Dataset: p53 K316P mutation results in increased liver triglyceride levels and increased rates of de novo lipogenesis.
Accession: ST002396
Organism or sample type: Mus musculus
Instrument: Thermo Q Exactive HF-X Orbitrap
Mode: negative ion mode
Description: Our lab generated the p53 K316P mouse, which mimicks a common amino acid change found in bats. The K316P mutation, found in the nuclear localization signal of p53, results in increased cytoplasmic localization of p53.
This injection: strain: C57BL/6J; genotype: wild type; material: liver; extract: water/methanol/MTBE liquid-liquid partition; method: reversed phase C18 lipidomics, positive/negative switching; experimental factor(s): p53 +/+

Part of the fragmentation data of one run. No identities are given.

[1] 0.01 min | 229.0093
229.0095(100)

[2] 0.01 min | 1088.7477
144.1030(50) | 155.0818(52) | 197.1305(100) | 423.7350(54) | 531.0823(37) | 607.0814(38) | 916.5903(41) | 1088.7556(55)

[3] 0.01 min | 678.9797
60.9886(53) | 97.9475(21) | 166.9923(100) | 400.3001(20) | 414.4420(20) | 427.0807(20)

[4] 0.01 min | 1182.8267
97.0993(42) | 114.8511(43) | 217.9311(84) | 217.9532(100) | 349.6518(53) | 678.7237(46) | 927.8259(48)

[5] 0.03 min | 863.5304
201.9355(37) | 213.0143(100) | 244.1445(38) | 302.1944(53)

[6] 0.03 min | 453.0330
143.0108(20) | 213.0143(47) | 217.0243(23) | 217.0486(21) | 400.7894(12) | 453.0335(100)

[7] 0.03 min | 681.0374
51.0491(53) | 60.9842(100) | 60.9875(59) | 74.0449(46) | 74.9792(45) | 156.1864(52) | 165.0065(50) | 279.9432(54) | 681.0360(91)

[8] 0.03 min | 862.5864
60.9827(100) | 88.2409(41) | 123.7362(45) | 125.3246(37) | 134.2495(44) | 146.7673(40) | 184.2496(42) | 213.0151(48)

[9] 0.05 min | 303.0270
60.9847(33) | 153.2013(14) | 257.0218(100)

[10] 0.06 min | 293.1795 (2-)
51.1730(2) | 60.5079(2) | 60.9858(2) | 65.1317(2) | 96.9590(55) | 102.6407(2) | 193.1589(3) | 217.3032(2) | 229.0290(5) | 252.7409(2) | 252.9874(3) | 256.9320(2) | 293.1792(100) | 302.2408(3)

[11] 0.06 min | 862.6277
60.9395(20) | 165.9162(11) | 213.0139(16) | 214.9380(100) | 252.0275(13) | 294.7088(12) | 323.9331(12) | 358.4352(15) | 428.3339(14) | 526.6547(13)

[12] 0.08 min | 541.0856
60.9891(14) | 60.9918(14) | 85.9328(11) | 206.9545(10) | 213.0136(43) | 214.8113(100) | 413.3013(10) | 456.2301(17) | 488.1450(14) | 497.0946(58) | 505.1229(10)

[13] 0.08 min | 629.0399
104.0918(17) | 126.1640(14) | 156.9437(15) | 173.9356(17) | 218.9403(36) | 340.0036(15) | 392.3975(16) | 629.0406(100)

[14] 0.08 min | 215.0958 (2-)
51.0614(16) | 60.9863(16) | 60.9894(15) | 90.7756(14) | 94.1252(14) | 122.8938(17) | 125.8723(100) | 128.9951(14) | 157.8622(42) | 166.9921(22) | 181.6633(13) | 186.8970(18) | 194.9870(38) | 218.9244(15)

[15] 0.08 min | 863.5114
96.8665(49) | 213.0135(100) | 640.0193(49) | 742.8953(48)

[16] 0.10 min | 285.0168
55.5817(9) | 56.2959(11) | 60.6857(18) | 121.3844(9) | 167.5952(9) | 217.4183(20) | 217.4426(22) | 244.9839(16) | 257.0222(100) | 264.9885(13)

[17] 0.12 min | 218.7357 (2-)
58.2074(44) | 64.8883(40) | 72.0545(41) | 130.5492(41) | 158.3430(51) | 190.9875(82) | 198.9809(100) | 235.1463(45)

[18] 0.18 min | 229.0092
229.0091(100)

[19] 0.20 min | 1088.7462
143.1183(78) | 155.0821(85) | 160.1148(42) | 186.1250(49) | 197.1298(100) | 208.9571(37) | 225.1612(36) | 256.2044(53) | 572.0242(38) | 633.4283(39) | 703.0753(44) | 962.7910(42) | 1088.7428(61)

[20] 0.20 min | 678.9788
60.9821(44) | 60.9851(24) | 103.9264(25) | 138.9684(24) | 149.1789(22) | 166.9916(100) | 314.9862(26) | 392.3642(20)

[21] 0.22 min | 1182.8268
147.1020(75) | 707.2292(100) | 843.5801(83) | 1036.2697(86)

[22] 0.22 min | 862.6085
60.9852(86) | 60.9882(100) | 68.0937(75) | 136.8520(62) | 146.0990(59) | 213.0140(88) | 323.1646(65) | 345.2307(71) | 616.1245(70)

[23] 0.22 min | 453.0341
79.9790(10) | 143.0102(21) | 147.0290(11) | 182.8301(10) | 213.0136(65) | 302.2296(16) | 356.0893(10) | 383.2268(10) | 422.9546(11) | 440.1324(11) | 453.0334(100)

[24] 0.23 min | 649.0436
62.0363(7) | 67.0016(7) | 102.9462(6) | 198.1542(7) | 372.1331(7) | 435.0208(15) | 500.8522(7) | 649.0470(100)

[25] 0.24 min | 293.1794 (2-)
60.9852(2) | 96.9590(57) | 217.2612(2) | 217.3017(3) | 229.0282(4) | 293.1794(100) | 302.1888(3)

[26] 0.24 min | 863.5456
60.9819(46) | 91.9516(31) | 175.2019(35) | 212.0893(33) | 213.0148(100) | 241.9713(34) | 263.7091(29)

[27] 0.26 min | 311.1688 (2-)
53.7462(2) | 60.9404(4) | 92.3323(2) | 98.1017(2) | 109.4476(3) | 131.3174(2) | 135.4756(2) | 136.9092(2) | 151.5531(2) | 183.0114(12) | 214.9428(14) | 290.9848(3) | 311.1688(100)

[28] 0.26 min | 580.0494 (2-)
101.1409(6) | 214.8011(8) | 214.8668(8) | 214.8937(10) | 214.9292(31) | 214.9663(8) | 268.5557(8) | 284.3845(8) | 367.0342(13) | 580.0482(100)

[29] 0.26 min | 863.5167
60.9014(28) | 60.9044(21) | 213.0147(27) | 215.0900(100) | 247.9456(15) | 302.1942(14) | 411.9136(15) | 435.0176(14)

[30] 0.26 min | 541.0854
178.1851(22) | 213.0140(92) | 217.1617(100) | 328.2904(23) | 482.2892(24) | 497.0944(93)

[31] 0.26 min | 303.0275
61.0513(11) | 65.0231(11) | 70.0855(12) | 164.1092(11) | 214.1864(13) | 216.9873(22) | 217.1416(34) | 217.1676(24) | 249.9400(12) | 257.0206(100) | 282.9788(13)

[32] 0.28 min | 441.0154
64.9186(7) | 172.7920(7) | 331.8136(8) | 441.0168(100)

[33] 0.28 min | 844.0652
60.9831(100) | 84.9567(41) | 116.8864(42) | 302.1926(84) | 565.3643(51) | 595.4116(49) | 662.7775(46)

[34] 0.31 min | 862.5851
60.9816(95) | 60.9846(100) | 190.1558(86) | 213.0134(91) | 213.2084(71) | 365.0575(76) | 442.3085(71) | 471.8510(80) | 835.4589(80)

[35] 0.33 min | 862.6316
127.0199(28) | 158.1832(37) | 199.8084(30) | 213.0145(100) | 218.8465(72) | 409.2729(31) | 546.7070(33)

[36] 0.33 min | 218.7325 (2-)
51.2254(35) | 52.3158(49) | 60.6367(57) | 157.0407(37) | 198.9820(100) | 200.2164(43)

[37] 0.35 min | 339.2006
141.1056(2) | 146.9382(4) | 151.9637(3) | 183.0112(10) | 231.0425(3) | 318.9809(3) | 339.2002(100)

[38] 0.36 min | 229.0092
229.0091(100)

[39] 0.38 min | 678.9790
60.9886(41) | 100.9401(23) | 166.9916(100) | 192.2331(20) | 302.1878(38) | 314.9867(23) | 424.2244(21) | 678.9850(27)

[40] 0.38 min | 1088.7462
96.8969(33) | 126.1245(29) | 143.1178(47) | 150.9574(29) | 155.0814(46) | 186.1247(36) | 197.1291(89) | 256.0420(37) | 302.1907(100) | 325.1860(36) | 508.3510(35) | 717.8841(32) | 1088.7390(37)

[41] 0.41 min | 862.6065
112.9647(80) | 136.0747(86) | 213.0143(100) | 306.2338(88) | 516.6249(76)

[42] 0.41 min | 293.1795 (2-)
60.9868(4) | 63.9215(2) | 74.8143(2) | 83.3500(2) | 96.9590(49) | 120.3454(2) | 164.8684(2) | 168.4184(2) | 193.1602(3) | 229.0289(3) | 242.9846(2) | 249.1847(2) | 250.6451(2) | 293.1793(100)

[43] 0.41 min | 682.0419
62.0320(34) | 68.0059(31) | 213.0140(44) | 302.2375(39) | 453.0317(100) | 682.0452(63)

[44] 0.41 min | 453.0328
53.0592(10) | 117.0861(11) | 140.0704(13) | 143.0107(23) | 213.0139(48) | 302.1899(13) | 453.0335(100)

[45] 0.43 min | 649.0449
50.9146(15) | 126.0720(18) | 163.2142(16) | 185.9988(16) | 435.0242(24) | 649.0489(100)

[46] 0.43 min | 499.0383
54.0291(28) | 99.1167(24) | 179.9274(23) | 196.8464(27) | 453.0317(100)

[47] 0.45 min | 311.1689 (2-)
111.2964(2) | 116.1005(2) | 123.9151(2) | 183.0120(8) | 188.8968(2) | 216.9977(2) | 217.0309(3) | 290.9867(4) | 302.2479(2) | 311.1687(100)

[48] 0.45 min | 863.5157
60.9837(100) | 250.8758(41) | 419.0393(49) | 458.9869(46)

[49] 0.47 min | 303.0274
60.9027(31) | 175.1918(12) | 215.0848(94) | 257.0219(100)

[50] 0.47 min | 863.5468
60.9428(29) | 73.9268(19) | 214.9297(100) | 214.9546(37)

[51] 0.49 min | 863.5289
213.0131(100) | 502.9836(53) | 565.5986(46) | 680.4497(53)

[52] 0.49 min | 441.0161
128.1402(6) | 200.0269(7) | 341.3004(7) | 343.9201(7) | 372.9255(8) | 441.0162(100)

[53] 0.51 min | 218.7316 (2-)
60.6371(50) | 67.5343(49) | 73.7422(48) | 76.4176(44) | 93.5930(55) | 98.9904(39) | 104.2959(47) | 107.0515(43) | 198.9823(100) | 198.9998(67)

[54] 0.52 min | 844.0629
60.9844(100) | 84.0416(55) | 536.8849(56) | 612.4520(52) | 632.3132(60)

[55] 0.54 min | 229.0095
229.0095(100)

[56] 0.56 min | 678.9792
52.0695(19) | 53.9150(18) | 60.9848(55) | 86.9842(19) | 166.9921(100) | 240.0554(19) | 421.9785(22)

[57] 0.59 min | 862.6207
60.9854(62) | 60.9883(100) | 175.9613(50) | 213.0141(100) | 591.4272(56) | 704.5632(55)

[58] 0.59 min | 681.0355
51.0526(44) | 60.9833(100) | 66.0083(50) | 92.0668(50) | 108.0170(50) | 160.1858(51) | 268.1715(56) | 681.0366(89)

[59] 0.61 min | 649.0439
60.9860(15) | 60.9900(17) | 109.0422(13) | 118.0686(16) | 147.9628(15) | 203.2115(14) | 276.9827(16) | 435.0229(26) | 525.8505(15) | 607.0820(17) | 649.0441(100)

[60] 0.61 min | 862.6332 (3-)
302.1927(100) | 1317.4388(58) | 2440.6016(70)

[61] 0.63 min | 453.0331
141.8240(10) | 143.0107(24) | 213.0148(49) | 453.0342(100)

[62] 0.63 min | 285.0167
216.9885(13) | 257.0210(100) | 264.9906(25) | 267.0092(10)

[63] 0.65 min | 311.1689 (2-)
60.0148(2) | 60.9038(3) | 98.6129(2) | 109.7559(2) | 120.9375(2) | 131.4755(2) | 136.9084(3) | 183.0110(11) | 184.0197(2) | 215.0936(13) | 258.5572(2) | 290.9863(5) | 311.1688(100)

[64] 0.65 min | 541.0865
83.9117(17) | 213.0139(86) | 217.1571(64) | 367.8817(16) | 492.7236(20) | 497.0946(100)

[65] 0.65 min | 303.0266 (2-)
60.9862(28) | 61.7432(17) | 61.8434(15) | 64.2251(16) | 66.7969(18) | 70.2747(15) | 83.7393(18) | 111.7559(17) | 114.6872(16) | 216.9885(30) | 257.0219(100) | 282.9791(34)

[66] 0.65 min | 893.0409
63.8591(65) | 104.1949(96) | 112.5023(83) | 116.2190(70) | 184.6173(82) | 355.7737(85) | 523.0724(96) | 699.1227(100)

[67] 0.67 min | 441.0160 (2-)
60.8128(13) | 62.6992(6) | 63.3204(6) | 82.3752(8) | 96.9595(8) | 102.1078(6) | 148.6937(7) | 154.2198(6) | 215.6510(22) | 215.6793(23) | 256.1588(6) | 389.1695(6) | 441.0156(100) | 453.3999(7)

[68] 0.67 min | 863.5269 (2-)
60.9425(36) | 67.1445(15) | 82.8555(14) | 84.2579(14) | 85.5599(14) | 91.0319(16) | 128.4789(15) | 182.6903(14) | 213.0140(40) | 214.9269(100) | 214.9520(28) | 241.3572(15) | 290.5230(16) | 435.0207(20)

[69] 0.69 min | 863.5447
60.9840(67) | 148.8112(33) | 213.0137(100) | 302.2387(71) | 435.0267(49) | 661.7550(33)

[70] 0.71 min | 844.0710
60.9854(100) | 62.9085(59) | 73.9293(41) | 75.0359(47) | 90.0608(49) | 471.4771(53) | 487.9801(63) | 647.8688(59)

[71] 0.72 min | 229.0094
229.0091(100)

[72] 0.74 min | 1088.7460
94.9563(27) | 95.1315(29) | 143.1177(63) | 155.0814(32) | 186.1244(39) | 197.1293(100) | 302.2408(65) | 372.3040(34) | 468.4666(32) | 508.3529(34) | 783.8363(30) | 975.8574(36)

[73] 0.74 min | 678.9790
53.9690(19) | 60.9834(46) | 60.9866(22) | 166.9920(100) | 170.1450(20) | 206.1455(21) | 267.8120(20) | 537.7873(23)

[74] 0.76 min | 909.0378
70.9967(14) | 203.2320(16) | 214.7811(54) | 214.8070(100) | 238.0114(13) | 238.1676(16)

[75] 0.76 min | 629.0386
51.4652(13) | 51.6796(13) | 60.8634(15) | 60.8665(27) | 61.7052(13) | 69.4757(12) | 93.7187(14) | 122.5809(13) | 135.4722(14) | 161.5836(20) | 170.4394(15) | 215.3023(100) | 629.0413(77)

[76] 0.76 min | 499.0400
51.9360(25) | 90.1029(28) | 152.9931(28) | 319.2592(24) | 453.0327(100) | 457.1450(30)

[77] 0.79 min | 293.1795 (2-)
58.2603(2) | 60.9860(3) | 81.9016(2) | 96.9590(55) | 146.9379(2) | 193.1594(2) | 229.0279(2) | 244.9858(2) | 293.1794(100)

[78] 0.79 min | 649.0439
60.9830(14) | 60.9869(32) | 117.0206(15) | 226.9470(14) | 242.0801(15) | 302.1894(31) | 348.9504(15) | 435.0210(24) | 649.0435(100)

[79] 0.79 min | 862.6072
60.9835(81) | 60.9864(73) | 71.0576(61) | 155.1621(68) | 213.0137(100) | 224.2648(58) | 476.7894(75) | 674.1395(72)

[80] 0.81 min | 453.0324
52.8963(13) | 61.9605(12) | 75.0533(13) | 143.0107(28) | 169.7969(13) | 198.8712(13) | 213.0143(62) | 226.2403(14) | 284.0340(14) | 348.7462(14) | 453.0342(100)

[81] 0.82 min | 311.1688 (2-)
69.3372(2) | 74.8106(2) | 86.5095(2) | 137.3190(2) | 140.6188(2) | 144.8779(2) | 153.3989(2) | 183.0120(8) | 211.1077(2) | 217.0287(5) | 233.6590(2) | 290.9846(4) | 311.1689(100) | 323.2466(2)

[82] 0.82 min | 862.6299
60.9822(46) | 60.9853(100) | 197.8362(38) | 213.0139(76) | 301.6693(39) | 597.9518(37) | 618.3710(45)

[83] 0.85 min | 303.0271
60.9043(25) | 185.9963(11) | 215.0854(88) | 216.9892(19) | 257.0223(100) | 282.9788(24)

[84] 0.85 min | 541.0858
60.9028(18) | 213.0140(51) | 215.0754(100) | 237.0570(14) | 497.0946(54)

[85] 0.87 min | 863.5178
60.9845(100) | 190.0329(53) | 213.0138(88) | 336.0658(45) | 436.8176(58) | 449.0265(45) | 592.5555(43) | 601.2928(58) | 610.9265(60) | 744.7620(43)

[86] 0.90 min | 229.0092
229.0092(100)

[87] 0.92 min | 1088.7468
143.1183(39) | 155.0824(35) | 197.1295(83) | 256.2014(31) | 302.1924(67) | 465.1836(30) | 520.5297(32) | 745.0803(35) | 893.6122(91) | 1088.7437(100)

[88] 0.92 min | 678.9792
59.3298(19) | 60.7311(27) | 60.7340(19) | 61.2192(17) | 89.3534(20) | 166.9923(97) | 192.3649(18) | 216.6591(100) | 443.4798(20)

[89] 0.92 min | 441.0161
216.9249(8) | 367.7312(7) | 441.0171(100)

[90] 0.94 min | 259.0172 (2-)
54.6273(1) | 56.0789(1) | 60.6667(2) | 90.0208(1) | 102.9470(1) | 143.0103(8) | 189.0144(1) | 192.9883(1) | 211.0158(3) | 213.0140(26) | 217.9527(3) | 218.9895(1) | 239.0131(7) | 259.0174(100)

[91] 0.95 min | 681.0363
60.9830(57) | 60.9862(100) | 67.0643(40) | 84.8780(54) | 96.0491(51) | 131.0307(52) | 681.0407(78)
